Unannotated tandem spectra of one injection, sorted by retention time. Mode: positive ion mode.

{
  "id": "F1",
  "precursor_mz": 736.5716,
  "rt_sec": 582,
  "mz": [115.113,117.092,173.152,175.133,233.174,269.251,725.020,733.013,733.077,733.518,734.018,734.524,735.028,736.564],
  "rel": [11,13,16,9,10,9,9,24,11,34,29,10,8,100]
}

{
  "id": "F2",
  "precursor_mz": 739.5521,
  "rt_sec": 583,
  "mz": [115.110,117.089,173.152,272.202,728.050,735.491,735.994,736.164,736.488,736.567,737.070,737.491,737.569,739.543],
  "rel": [10,3,8,3,4,3,5,4,7,100,74,3,51,24]
}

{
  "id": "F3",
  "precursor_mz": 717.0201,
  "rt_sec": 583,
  "mz": [115.111,117.089,173.152,175.134,231.194,233.174,269.717,272.197,298.741,327.760,714.037,714.541,715.041,717.018],
  "rel": [40,24,51,10,28,16,12,14,16,18,100,91,28,34]
}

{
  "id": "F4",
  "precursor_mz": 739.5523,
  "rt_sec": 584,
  "mz": [117.090,173.151,231.196,728.559,735.500,735.996,736.507,736.569,737.005,737.070,737.439,737.492,737.570,739.546],
  "rel": [8,5,4,5,3,7,10,98,5,100,3,3,51,32]
}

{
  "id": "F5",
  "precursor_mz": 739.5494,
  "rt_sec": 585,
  "mz": [115.110,117.089,173.151,175.131,728.561,735.485,735.986,736.078,736.502,736.570,736.938,737.070,737.571,739.551],
  "rel": [5,4,5,8,6,4,13,5,10,100,5,84,63,50]
}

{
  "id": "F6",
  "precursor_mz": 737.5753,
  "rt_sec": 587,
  "mz": [117.088,173.153,174.161,231.192,728.563,730.048,731.311,733.515,734.024,734.519,735.023,735.491,735.996,737.574],
  "rel": [7,8,8,6,11,6,6,10,11,12,11,70,42,100]
}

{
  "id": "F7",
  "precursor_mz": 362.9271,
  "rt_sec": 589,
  "mz": [105.031,106.035,163.075,164.077,195.097,216.039,226.947],
  "rel": [36,45,100,49,28,26,34]
}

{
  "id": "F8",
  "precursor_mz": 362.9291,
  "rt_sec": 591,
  "mz": [105.031,107.965,151.098,152.104,158.962,163.073,167.102,226.951,236.144,250.904,327.240,361.349],
  "rel": [44,37,40,44,65,100,44,46,38,38,38,38]
}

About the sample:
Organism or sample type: Homo sapiens
Acquired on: maXis
Material: skin swab
Data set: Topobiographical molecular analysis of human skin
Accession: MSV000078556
